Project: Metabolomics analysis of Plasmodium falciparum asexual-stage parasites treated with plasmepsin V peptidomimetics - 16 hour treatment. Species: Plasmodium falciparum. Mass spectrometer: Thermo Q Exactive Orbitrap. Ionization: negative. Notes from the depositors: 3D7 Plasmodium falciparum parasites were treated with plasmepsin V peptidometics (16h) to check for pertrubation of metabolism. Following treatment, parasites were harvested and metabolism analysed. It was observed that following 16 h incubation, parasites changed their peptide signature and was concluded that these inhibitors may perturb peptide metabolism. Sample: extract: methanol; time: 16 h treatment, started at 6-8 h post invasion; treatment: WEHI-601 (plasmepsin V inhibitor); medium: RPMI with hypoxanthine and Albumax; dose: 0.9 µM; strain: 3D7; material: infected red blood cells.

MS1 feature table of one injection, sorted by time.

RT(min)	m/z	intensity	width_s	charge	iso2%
2.82	845.230	7.6e4	15	-	-
2.82	1037.157	6.0e4	10	-	-
2.82	323.905	5.6e4	8	-	-
2.84	719.765	1.1e5	22	-	-
2.84	122.985	6.7e4	3	-	-
2.84	100.997	6.7e4	6	-	-
2.85	873.380	1.4e5	5	-	-
2.85	749.764	1.4e5	40	-	-
2.85	811.763	9.3e4	10	-	-
2.85	864.730	8.5e4	13	-	-
2.85	820.782	6.0e4	7	-	-
2.87	580.315	8.4e4	11	2	-
2.87	206.047	7.8e4	8	-	-
2.87	727.781	7.6e4	18	-	-
2.87	143.035	6.9e4	12	-	-
2.89	780.762	1.1e5	46	-	-
2.89	212.075	5.6e4	9	-	-
2.90	838.061	1.4e5	7	-	-
2.90	100.993	6.2e4	6	-	-
2.90	719.097	5.3e4	17	-	-
2.90	932.694	5.2e4	27	-	-
2.92	792.248	7.5e4	11	-	-
2.93	724.775	6.6e4	12	-	-
2.95	825.229	1.0e5	6	-	-
2.95	652.790	7.5e4	19	-	-
2.97	1089.638	7.8e4	17	-	-
2.97	666.783	7.6e4	8	-	-
2.97	188.916	7.4e4	11	-	-
2.98	842.765	9.3e4	6	-	-
2.98	504.860	6.3e4	5	-	-
2.98	893.775	5.5e4	8	-	-
3.00	833.745	9.2e4	10	-	-
3.00	614.802	8.9e4	5	-	-
3.00	599.833	8.1e4	5	-	-
3.00	864.741	7.6e4	7	-	-
3.00	390.379	5.7e4	22	-	-
3.00	782.078	5.7e4	11	-	-
3.00	122.984	5.4e4	11	-	-
3.01	473.859	1.4e5	35	-	-
3.01	613.300	1.1e5	6	-	-
3.01	314.919	1.0e5	69	-	-
3.01	557.843	9.6e4	8	-	-
3.01	822.753	9.5e4	8	-	-
3.01	122.977	8.6e4	10	-	-
3.01	122.953	8.0e4	4	-	-
3.01	100.974	7.9e4	8	-	-
3.01	648.119	6.6e4	18	-	-
3.01	420.878	6.5e4	11	-	-
3.01	171.066	6.0e4	5	-	-
3.03	1142.622	1.2e5	5	-	-
3.03	188.910	1.2e5	8	-	-
3.03	228.893	9.0e4	5	-	-
3.03	739.763	8.3e4	5	-	-
3.03	928.721	7.5e4	12	-	-
3.03	524.869	7.3e4	4	-	-
3.03	294.938	6.6e4	17	-	-
3.03	1116.640	6.6e4	24	-	-
3.05	515.851	1.1e5	19	-	-
3.05	716.790	9.6e4	15	-	-
3.05	825.398	5.7e4	6	-	-
3.06	895.369	1.2e5	7	-	-
3.06	641.826	8.0e4	12	-	-
3.06	875.740	7.3e4	8	-	-
3.08	772.248	1.0e5	14	-	-
3.08	754.419	7.9e4	25	-	-
3.08	686.782	5.9e4	6	-	-
3.08	105.936	5.6e4	21	-	-
3.09	886.729	1.1e5	13	-	-
3.09	633.299	7.0e4	7	-	-
3.09	811.763	6.5e4	5	-	-
3.09	290.029	5.3e4	19	-	-
3.11	970.690	1.3e5	13	-	-
3.11	1001.334	1.2e5	7	-	-
3.11	666.280	1.2e5	13	-	-
3.11	864.732	8.4e4	11	-	-
3.11	207.139	6.1e4	11	-	-
3.13	751.456	6.3e4	9	-	-
3.13	948.730	6.1e4	10	-	-
3.14	124.972	1.1e5	19	-	-
3.14	188.963	9.9e4	16	-	-
3.14	694.809	9.8e4	34	-	-
3.16	610.825	1.2e5	10	-	-
3.16	485.854	8.0e4	25	1	-
3.16	381.203	6.9e4	8	-	-
3.16	655.291	5.6e4	8	-	-
3.17	855.729	1.2e5	4	-	-
3.17	171.139	8.7e4	17	-	-
3.17	792.245	8.0e4	31	2	-
3.17	91.639	7.7e4	8	-	-
3.17	972.685	5.6e4	16	-	-
3.21	122.958	9.3e4	14	-	-
3.21	919.699	6.2e4	8	-	-
3.21	710.119	6.1e4	7	-	-
3.22	228.908	1.2e5	30	-	-
3.22	1003.671	1.0e5	30	-	-
3.22	102.990	9.8e4	19	-	-
3.22	758.774	9.2e4	19	-	-
3.22	979.346	8.4e4	12	-	-
3.22	630.834	7.6e4	12	-	-
3.24	537.832	1.6e5	23	-	-
3.24	822.754	1.4e5	5	-	-
3.24	898.209	6.4e4	13	-	-
3.24	188.910	6.4e4	9	-	-
3.24	817.399	6.2e4	6	-	-
3.24	524.868	5.9e4	10	-	-
3.24	143.071	5.7e4	6	-	-
3.25	101.989	1.4e5	60	-	-
3.25	686.281	1.1e5	21	2	-
3.25	966.014	9.0e4	7	-	-
3.25	122.958	8.6e4	16	-	-
3.25	100.979	8.1e4	16	-	-
3.25	379.890	5.8e4	8	-	-
3.27	96.988	3.5e5	204	-	-
3.27	495.841	1.2e5	14	-	-
3.27	800.772	9.3e4	6	-	-
3.27	91.639	8.4e4	8	-	-
3.27	860.383	6.5e4	9	-	-
3.27	250.036	6.2e4	10	-	-
3.27	842.763	5.4e4	7	-	-
3.29	295.406	1.5e5	35	-	-
3.29	228.969	7.3e4	7	-	-
3.30	116.934	1.5e5	158	-	-
3.30	1056.651	8.1e4	4	-	-
3.30	803.074	5.9e4	8	-	-
3.32	169.098	1.4e5	127	-	-
3.32	643.798	1.4e5	11	-	-
3.32	1142.618	8.1e4	7	-	-
3.32	1116.640	7.9e4	7	-	-
3.32	730.787	6.5e4	13	-	-
3.32	825.060	5.4e4	10	-	-
3.33	719.264	1.2e5	17	-	-
3.33	747.790	9.0e4	9	-	-
3.33	188.916	8.6e4	13	-	-
3.33	228.901	7.3e4	7	-	-
3.33	746.755	6.8e4	8	-	-
3.33	655.292	5.8e4	7	-	-
3.35	732.094	1.5e5	17	-	-
3.35	838.060	1.3e5	12	-	-
3.35	188.954	1.1e5	8	-	-
3.35	932.695	6.2e4	13	-	-
3.35	103.413	5.3e4	11	-	-
3.37	895.370	8.9e4	17	-	-
3.37	1089.636	7.8e4	4	-	-
3.37	227.202	7.5e4	12	-	-
3.37	906.736	7.3e4	19	-	-
3.37	845.728	7.0e4	8	-	-
3.38	666.781	8.5e4	9	-	-
3.38	738.113	6.7e4	12	-	-
3.40	188.910	1.1e5	6	-	-
3.40	420.877	1.0e5	6	-	-
3.40	508.836	8.5e4	11	-	-
3.40	122.952	7.9e4	6	-	-
3.40	228.894	7.8e4	10	-	-
3.40	91.638	7.6e4	5	-	-
3.40	228.913	6.3e4	6	-	-
3.41	442.864	1.1e5	139	-	-
3.41	188.962	8.8e4	9	-	-
3.41	580.316	8.3e4	5	-	-
3.41	100.974	7.6e4	8	-	-
3.41	188.973	6.2e4	12	-	-
3.43	783.463	5.8e4	4	-	-
3.43	842.765	5.6e4	6	-	-
3.45	719.765	8.6e4	4	-	-
3.46	557.295	6.6e4	4	-	-
3.48	122.983	7.0e4	6	-	-
3.48	100.997	6.7e4	6	-	-
3.49	116.929	3.2e5	123	-	-
3.49	125.900	1.1e5	15	-	-
3.49	819.516	7.9e4	5	-	-
3.51	515.331	3.4e5	8	-	-
3.51	294.179	1.3e5	8	-	-
3.51	986.754	1.0e5	5	-	-
3.54	453.335	2.7e5	12	-	-
3.54	914.481	2.2e5	19	-	-
3.54	714.479	2.2e5	6	-	-
3.54	1022.457	1.9e5	17	-	-
3.54	535.877	1.2e5	8	-	-
3.56	715.475	2.6e5	10	-	-
3.56	743.488	2.2e5	9	-	-
3.56	165.019	2.1e5	16	-	-
3.56	985.749	2.1e5	19	-	-
3.56	853.485	1.8e5	9	-	-
3.56	1013.771	1.6e5	4	-	-
3.56	1035.764	1.6e5	11	-	-
3.56	537.386	8.6e4	7	-	-
3.57	793.507	3.1e5	7	-	-
3.57	359.229	2.6e5	6	-	-
3.57	842.521	2.6e5	7	-	-
3.57	944.528	2.0e5	5	-	-
3.57	881.515	1.7e5	6	-	-
3.57	892.495	1.7e5	6	-	-
3.57	610.488	1.7e5	8	-	-
3.57	381.204	1.7e5	5	-	-
3.57	85.951	1.5e5	10	-	-
3.57	87.729	9.6e4	12	-	-
3.57	93.287	7.7e4	7	-	-
3.59	237.125	3.3e5	7	-	-
3.59	719.472	3.3e5	10	1	-
3.59	939.481	3.0e5	12	-	-
3.59	693.451	2.3e5	6	1	-
3.59	768.489	2.3e5	8	-	-
3.59	727.525	2.0e5	9	-	-
3.59	962.481	1.2e5	7	-	-
3.60	92.504	3.1e5	11	-	-
3.60	826.559	2.8e5	5	-	-
3.60	983.737	2.4e5	11	-	-
3.60	1033.752	2.1e5	7	-	-
3.60	325.167	2.0e5	8	-	-
3.60	92.615	1.5e5	13	-	-
3.60	1007.733	1.4e5	7	-	-
3.60	87.505	1.0e5	7	-	-
3.60	896.508	9.5e4	7	-	-
3.62	416.255	3.2e5	7	-	-
3.62	415.753	2.7e5	11	-	-
3.62	602.347	2.3e5	4	-	-
3.62	89.949	2.2e5	11	-	-
3.62	92.949	1.9e5	11	-	-
3.62	98.508	1.1e5	5	-	-
3.62	86.175	9.6e4	11	-	-
3.62	89.946	9.4e4	13	-	-
3.63	767.490	3.3e5	11	-	-
3.63	894.504	2.9e5	15	-	-
3.63	647.467	2.8e5	10	-	-
3.63	347.229	2.5e5	14	-	-
3.63	93.287	1.4e5	6	-	-
3.63	359.731	1.1e5	11	-	-
3.65	98.397	3.4e5	8	-	-
3.65	87.730	2.5e5	8	-	-
3.65	756.489	2.5e5	15	-	-
3.65	92.725	2.4e5	12	-	-
3.65	122.962	1.8e5	7	-	-
3.65	703.459	1.7e5	14	-	-
3.65	87.506	1.6e5	6	-	-
3.65	536.883	1.4e5	14	-	-
3.65	755.491	1.3e5	14	-	-
3.65	98.508	1.2e5	5	-	-
3.65	95.282	1.1e5	8	-	-
3.65	93.173	1.1e5	8	-	-
3.65	202.635	9.2e4	6	-	-
3.65	86.946	8.6e4	7	-	-
3.65	95.394	8.6e4	10	-	-
3.66	874.513	3.4e5	8	-	-
3.66	188.931	1.7e5	5	-	-
3.66	800.551	1.7e5	9	-	-
3.66	90.397	1.5e5	12	-	-
3.66	87.171	1.1e5	7	-	-
3.66	95.954	1.1e5	11	-	-
3.68	882.519	2.8e5	8	-	-
3.68	872.505	2.6e5	19	-	-
3.68	586.353	2.6e5	10	-	-
3.68	866.585	2.4e5	5	-	-
3.68	964.493	1.3e5	16	-	-
3.69	378.745	3.2e5	5	-	-
3.69	804.483	2.9e5	10	-	-
3.69	1010.754	2.7e5	10	-	-
3.69	122.963	1.5e5	8	-	-
3.69	908.540	1.4e5	6	-	-
3.71	717.484	3.4e5	7	-	-
3.71	387.184	2.8e5	7	-	-
3.71	391.248	1.4e5	10	-	-
3.71	183.012	1.2e5	8	-	-
3.71	92.067	9.1e4	7	-	-
3.72	92.504	2.6e5	6	-	-
3.72	645.453	2.5e5	11	-	-
3.72	330.252	1.5e5	18	-	-
3.72	353.343	1.2e5	12	-	-
3.74	879.503	2.1e5	19	-	-
3.75	488.309	2.4e5	4	-	-
3.75	685.507	2.3e5	5	-	-
3.75	712.297	2.0e5	20	-	-
3.77	650.370	3.0e5	18	-	-
3.77	267.144	2.6e5	11	-	-
3.79	665.536	2.4e5	6	-	-
3.79	286.273	1.2e5	15	-	-
3.80	313.079	3.3e5	8	-	-
3.80	165.041	2.8e5	15	-	-
3.80	295.264	2.3e5	16	-	-
3.80	184.960	1.1e5	11	-	-
3.80	249.079	1.1e5	9	-	-
3.80	91.176	1.0e5	5	-	-
3.82	299.259	2.5e5	12	-	-
3.83	664.347	3.3e5	16	-	-
3.83	871.590	3.1e5	16	-	-
3.83	304.237	2.0e5	12	-	-
3.83	508.474	9.2e4	16	-	-
3.83	588.369	9.1e4	21	-	-
3.85	241.072	3.3e5	14	-	-
3.85	688.496	3.0e5	3	-	-
3.85	848.524	2.2e5	12	-	-
3.85	518.289	1.7e5	10	-	-
3.85	562.523	1.1e5	13	-	-
3.86	277.181	2.7e5	8	-	-
3.86	768.359	2.5e5	9	-	-
3.86	294.921	1.1e5	10	-	-
3.86	516.309	9.9e4	9	-	-
3.86	85.173	8.6e4	22	-	-
3.88	225.185	3.4e5	16	-	-
3.88	840.546	3.3e5	16	1	-
3.88	608.321	3.2e5	14	-	-
3.88	544.341	3.1e5	17	-	-
3.88	728.562	2.9e5	28	-	-
3.88	511.304	2.3e5	4	-	-
3.88	638.510	2.2e5	7	-	-
3.88	255.269	2.2e5	9	-	-
3.88	661.505	1.9e5	11	-	-
3.88	817.547	1.9e5	11	-	-
3.88	294.651	1.8e5	6	-	-
3.88	823.498	1.6e5	6	-	-
3.88	122.972	1.2e5	16	-	-
3.88	91.064	6.9e4	6	-	-
3.89	220.147	2.3e5	15	-	-
3.89	644.319	2.0e5	16	-	-
3.89	90.173	1.9e5	6	-	-
3.89	801.509	1.0e5	14	-	-
3.89	228.920	8.6e4	16	-	-
3.91	724.522	3.5e5	20	-	-
3.91	91.177	3.4e5	26	-	-
3.91	271.228	2.2e5	6	-	-
3.91	90.953	2.1e5	25	-	-
3.91	928.553	1.9e5	26	-	-
3.91	269.212	1.7e5	17	-	-
3.91	255.197	1.7e5	6	-	-
3.91	249.150	1.6e5	16	-	-
3.91	1010.518	9.0e4	6	-	-
3.91	225.173	7.7e4	30	-	-
3.92	701.526	2.8e5	17	-	-
3.92	309.171	2.7e5	8	-	-
3.92	239.202	2.6e5	9	-	-
3.92	116.935	2.4e5	4	-	-
3.92	592.363	2.3e5	23	-	-
3.92	255.255	1.9e5	6	-	-
3.92	301.660	1.8e5	6	-	-
3.92	255.278	1.7e5	10	-	-
3.92	334.275	1.7e5	7	-	-
3.92	651.374	1.6e5	6	-	-
3.92	90.951	8.4e4	8	-	-
3.92	268.236	6.1e4	5	-	-
3.94	299.202	2.4e5	10	-	-
3.94	730.541	1.9e5	10	-	-
3.95	816.543	2.8e5	12	-	-
3.95	558.322	2.2e5	6	-	-
3.95	796.391	1.8e5	15	-	-
3.95	654.365	1.5e5	16	-	-
3.95	578.348	1.5e5	10	-	-
3.95	334.879	7.2e4	6	-	-
3.97	283.205	3.0e5	10	-	-
3.97	726.546	2.4e5	11	-	-
3.97	648.625	2.3e5	25	-	-
3.98	872.601	3.2e5	17	-	-
3.98	850.613	2.3e5	17	-	-
3.98	720.498	1.3e5	16	-	-
3.98	725.516	7.9e4	12	-	-
3.98	561.340	7.7e4	13	-	-
3.98	550.316	6.2e4	10	-	-
4.00	871.662	3.0e5	36	-	-
4.00	211.134	2.3e5	10	-	-
4.00	924.524	1.6e5	18	-	-
4.00	568.266	1.3e5	10	-	-
4.00	143.035	6.8e4	7	-	-
4.00	94.292	5.3e4	17	-	-
4.01	769.561	2.4e5	5	-	-
4.01	930.570	2.3e5	13	-	-
4.01	848.516	2.2e5	14	-	-
4.01	277.145	2.2e5	8	-	-
4.01	822.494	2.0e5	36	-	-
4.01	167.961	1.5e5	9	-	-
4.01	878.542	1.5e5	10	-	-
4.01	564.537	1.5e5	18	-	-
4.01	546.281	1.3e5	12	-	-
4.01	849.531	7.7e4	12	-	-
4.03	599.320	3.4e5	18	-	-
4.03	522.284	2.4e5	17	-	-
4.03	932.586	1.7e5	10	-	-
4.03	227.166	6.9e4	10	-	-
4.03	90.950	6.8e4	8	-	-
4.05	926.538	3.3e5	41	1	-
4.05	823.586	3.2e5	24	-	-
4.05	800.507	2.4e5	54	-	-
4.05	91.289	1.5e5	19	-	-
4.05	594.341	1.1e5	6	-	-
4.05	91.174	9.0e4	14	-	-
4.05	187.134	6.3e4	9	-	-
4.06	197.155	3.1e5	16	-	-
4.06	544.268	2.9e5	11	-	-
4.06	181.124	1.9e5	6	-	-
4.06	269.129	1.7e5	6	-	-
4.06	294.886	7.5e4	17	-	-
4.08	165.128	1.9e5	6	-	-
4.08	281.140	1.7e5	12	-	-
4.08	679.508	1.3e5	15	-	-
4.08	253.145	1.3e5	9	-	-
4.08	600.325	1.3e5	19	-	-
4.09	845.646	1.8e5	32	-	-
4.09	154.087	1.5e5	13	-	-
4.09	193.051	1.3e5	22	-	-
4.09	233.103	1.2e5	8	-	-
4.09	535.311	1.1e5	13	-	-
4.09	345.146	1.0e5	14	-	-
4.11	632.639	1.6e5	27	-	-
4.11	796.570	1.5e5	23	-	-
